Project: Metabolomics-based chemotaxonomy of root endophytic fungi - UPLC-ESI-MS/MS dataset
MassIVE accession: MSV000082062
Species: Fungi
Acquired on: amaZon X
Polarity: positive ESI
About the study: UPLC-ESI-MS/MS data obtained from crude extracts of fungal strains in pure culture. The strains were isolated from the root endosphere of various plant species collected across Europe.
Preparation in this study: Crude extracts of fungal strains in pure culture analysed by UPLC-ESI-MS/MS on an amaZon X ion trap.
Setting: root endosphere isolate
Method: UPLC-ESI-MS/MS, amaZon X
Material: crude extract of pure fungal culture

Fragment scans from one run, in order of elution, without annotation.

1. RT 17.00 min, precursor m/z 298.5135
100.050;82.8
125.055;18.3
131.084;61.9
133.082;85.4
137.991;67.5
156.022;25.0
167.147;36.2
190.116;73.8
200.146;18.5
237.084;32.8
241.178;27.0
252.779;19.5
253.088;45.3
256.209;24.2
276.022;17.9
279.213;100.0
280.173;52.3
296.178;43.5

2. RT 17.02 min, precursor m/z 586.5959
474.305;68.6
475.354;28.0
476.359;5.4
530.338;100.0
531.320;27.1
568.389;4.0

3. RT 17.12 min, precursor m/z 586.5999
281.241;24.9
282.167;4.0
283.253;11.9
371.229;8.5
372.280;6.1
473.343;5.6
474.283;59.5
475.270;30.3
476.123;4.3
487.300;5.4
530.329;100.0
531.348;30.9
568.038;4.2
568.320;11.3
569.372;9.7
570.371;6.1

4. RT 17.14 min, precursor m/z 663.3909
495.272;37.8
496.252;22.8
551.320;100.0
552.282;39.8
607.328;94.5
608.294;37.7

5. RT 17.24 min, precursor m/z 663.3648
495.253;35.7
496.283;20.8
543.393;7.7
551.298;100.0
552.271;35.7
607.329;94.2
608.360;30.8
651.491;4.3

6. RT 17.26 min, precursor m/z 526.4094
177.016;5.3
270.212;9.4
283.259;5.1
315.146;4.4
327.128;94.3
328.149;19.1
507.414;6.6
508.320;7.5
509.324;100.0
510.351;28.6
511.291;5.5

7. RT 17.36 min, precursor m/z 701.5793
231.048;33.5
233.132;71.6
309.241;40.5
328.798;41.1
382.266;34.1
406.302;35.4
434.459;34.9
482.388;35.3
483.232;36.4
492.799;41.7
503.179;100.0
655.422;38.6
664.409;36.9
672.427;41.8
682.455;57.5
682.680;75.6
683.476;56.4
689.838;41.4

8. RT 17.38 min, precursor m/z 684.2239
268.970;6.6
324.938;4.7
355.048;25.0
356.077;7.5
358.941;4.6
359.936;4.3
429.037;100.0
430.041;28.8

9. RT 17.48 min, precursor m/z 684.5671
268.979;6.4
355.053;29.0
356.017;5.7
358.932;5.3
429.037;100.0
430.040;32.6
431.084;12.3

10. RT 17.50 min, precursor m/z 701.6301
233.137;29.9
291.214;23.4
309.158;32.1
355.021;38.0
371.072;26.9
444.942;30.4
503.141;35.6
533.657;23.1
542.281;24.6
548.784;25.1
614.448;27.4
616.408;25.1
674.464;23.4
679.416;25.0
682.622;100.0
683.548;51.5
684.448;44.8
689.584;34.2

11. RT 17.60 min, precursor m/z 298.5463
177.104;40.7
193.116;28.5
195.990;25.5
209.040;62.7
220.085;22.5
233.928;30.6
237.008;78.2
239.116;69.8
250.900;35.8
251.929;33.8
252.894;60.8
253.080;47.8
254.299;53.0
254.807;36.1
256.053;34.8
274.710;21.0
279.209;100.0
281.084;25.7

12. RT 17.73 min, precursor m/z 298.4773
187.209;30.5
199.019;27.9
200.991;37.9
205.897;40.9
242.209;33.6
250.848;80.8
251.190;40.7
252.855;100.0
254.241;78.7
256.053;30.9
267.147;48.0
273.719;41.3
275.765;33.8
279.028;35.4
279.190;39.0
286.928;42.2
292.712;41.3
293.204;84.5

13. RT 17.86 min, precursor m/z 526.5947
177.070;4.2
327.187;70.7
328.184;14.4
388.747;7.6
425.679;4.1
456.679;4.6
504.370;4.3
507.936;4.0
508.863;9.8
509.312;100.0
510.324;25.1
511.359;4.5

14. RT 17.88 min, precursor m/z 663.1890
227.158;7.6
291.205;6.5
336.176;7.7
458.453;6.4
495.255;54.7
496.226;26.4
543.302;20.2
544.310;6.4
549.293;14.3
551.289;100.0
552.246;29.5
607.348;80.7
608.321;30.0
617.468;5.7
643.542;6.9
644.278;5.3
645.321;6.5
647.291;12.7

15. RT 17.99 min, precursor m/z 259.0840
103.116;4.5
173.973;100.0
187.091;7.4
212.209;4.6
230.156;5.6
233.844;23.3
234.779;8.8
235.797;6.4
237.165;11.9
240.158;17.4
241.014;7.6
241.772;20.1

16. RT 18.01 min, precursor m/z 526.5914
283.157;7.0
315.101;4.5
327.152;70.2
328.179;9.8
329.141;4.4
483.575;7.1
484.457;5.9
497.607;5.6
498.399;5.6
500.010;8.4
505.056;6.6
506.706;4.1
508.095;5.9
508.560;11.5
509.268;100.0
510.207;18.8
511.416;5.3
518.386;4.6

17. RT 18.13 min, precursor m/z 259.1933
145.022;4.5
158.161;7.2
173.972;100.0
187.044;5.3
213.082;7.1
217.053;6.7
230.279;8.6
234.780;6.2
235.768;36.9
236.832;6.1
238.993;9.3
239.143;8.5
240.001;28.4
241.222;4.4
241.847;12.4
243.940;8.6
254.928;9.3

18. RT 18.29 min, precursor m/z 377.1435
155.077;13.9
157.118;29.0
159.078;23.2
171.127;20.6
195.127;23.3
197.063;23.7
210.138;8.9
211.139;8.9
249.178;13.1
250.133;14.1
251.144;100.0
252.195;17.7
253.074;9.6
293.205;20.9
297.297;7.8
307.256;7.8
347.873;9.9
362.138;11.2

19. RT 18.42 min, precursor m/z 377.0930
155.049;8.8
157.103;17.4
159.138;20.7
171.083;27.2
183.074;8.8
195.093;11.1
197.147;22.3
199.151;9.7
223.181;14.5
249.116;39.3
250.153;9.2
251.172;100.0
252.165;25.3
253.167;17.7
291.231;11.4
293.172;22.4
335.271;9.8
361.321;10.1

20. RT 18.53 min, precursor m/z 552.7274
359.873;16.4
361.875;100.0
362.890;8.8
474.487;10.0
475.453;9.0
490.709;9.6
491.031;20.6
491.487;23.3
491.887;12.8
492.295;13.9
492.875;15.6
493.222;24.7
493.953;15.2
494.536;9.7
509.865;9.0
523.270;15.6
523.564;18.5
523.764;13.7

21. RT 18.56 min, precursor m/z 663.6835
495.217;39.9
496.287;17.2
543.372;31.0
544.365;16.7
551.295;81.8
552.333;50.4
553.246;10.2
564.334;5.7
565.507;6.0
569.868;9.4
597.480;5.6
607.330;100.0
608.290;33.6
616.522;6.3
617.501;7.8
618.397;7.8
619.016;6.2
647.422;8.6

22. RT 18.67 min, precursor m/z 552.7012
359.854;9.7
361.881;100.0
362.911;17.3
471.695;13.0
472.782;12.6
474.467;10.8
490.750;14.8
491.148;23.4
491.453;12.0
491.847;15.6
492.306;22.2
492.602;16.3
493.124;12.8
493.324;8.7
493.980;13.5
521.882;12.2
523.823;14.0
552.700;23.6

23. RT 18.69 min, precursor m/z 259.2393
133.053;10.2
135.138;9.6
174.005;100.0
187.005;11.9
188.928;11.1
213.059;20.3
217.916;7.3
230.170;14.1
230.941;19.8
234.869;10.6
235.812;54.4
236.105;6.1
236.812;18.7
237.847;6.9
239.074;11.4
240.048;10.2
240.947;13.5
241.857;6.2

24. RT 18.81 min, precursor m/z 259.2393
144.076;14.1
173.158;11.7
173.957;100.0
200.127;19.4
212.132;6.7
213.024;31.9
217.070;18.8
230.240;6.2
231.086;8.0
235.776;94.8
236.804;23.5
237.818;17.2
239.147;13.1
240.068;25.0
241.911;7.6
248.304;7.4
248.948;5.4
251.835;7.7

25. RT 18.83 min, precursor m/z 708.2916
428.178;41.4
567.991;50.9
568.484;47.7
570.428;45.5
587.340;28.4
607.218;27.9
608.700;31.0
609.512;40.8
643.483;33.9
660.496;56.5
661.455;72.8
661.826;100.0
662.410;42.8
662.954;54.2
669.712;37.1
682.484;28.3
689.945;39.2
700.397;32.3

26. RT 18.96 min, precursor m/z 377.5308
157.090;29.2
159.110;26.5
171.133;46.6
185.102;17.2
195.189;28.1
197.108;36.5
210.085;11.1
224.129;11.5
236.170;11.1
249.100;19.8
251.110;100.0
252.171;35.5
253.204;12.7
263.193;10.3
277.211;12.9
293.198;25.0
361.287;32.1
363.231;9.5

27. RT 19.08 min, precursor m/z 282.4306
121.108;13.0
123.065;8.8
127.115;8.8
135.074;13.5
137.110;13.7
149.059;14.9
151.133;13.4
163.106;25.0
241.748;11.0
245.172;9.7
247.275;100.0
248.171;9.7
263.246;16.9
264.160;9.4
265.159;43.3
265.301;10.9
266.168;12.5
280.838;11.9

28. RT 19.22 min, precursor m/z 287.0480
116.927;7.4
123.165;17.6
145.022;8.3
147.064;11.2
161.078;26.1
175.100;43.5
176.073;9.7
177.095;9.3
189.136;10.4
203.188;38.6
213.155;25.6
213.224;7.4
215.140;13.7
242.949;9.3
263.833;12.6
264.800;16.3
269.210;100.0
284.936;8.8

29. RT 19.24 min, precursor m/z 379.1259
145.157;40.5
155.112;27.3
157.121;83.0
159.117;63.9
171.109;63.2
172.069;23.8
185.135;30.3
199.147;30.8
201.169;26.8
251.171;31.2
253.160;100.0
254.145;34.7
265.132;33.1
295.087;39.4
295.266;31.1
309.177;91.0
334.158;27.6
351.680;24.7

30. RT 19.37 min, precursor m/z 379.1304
145.130;37.7
147.136;26.3
157.127;44.2
159.125;48.6
171.122;80.7
185.135;23.7
197.145;49.2
213.104;28.6
239.190;23.5
251.114;38.1
253.181;100.0
270.261;20.5
283.199;46.8
293.224;29.9
295.183;86.2
296.209;17.8
309.288;82.1
322.992;24.3

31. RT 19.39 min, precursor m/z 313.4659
111.113;25.8
123.111;100.0
145.190;34.9
153.146;40.5
159.147;65.8
179.209;36.0
193.230;25.3
239.188;44.2
253.914;41.4
257.180;83.4
258.077;34.6
268.084;38.7
270.853;28.5
290.272;41.7
291.681;29.1
297.181;42.9
297.772;25.3
306.872;25.8
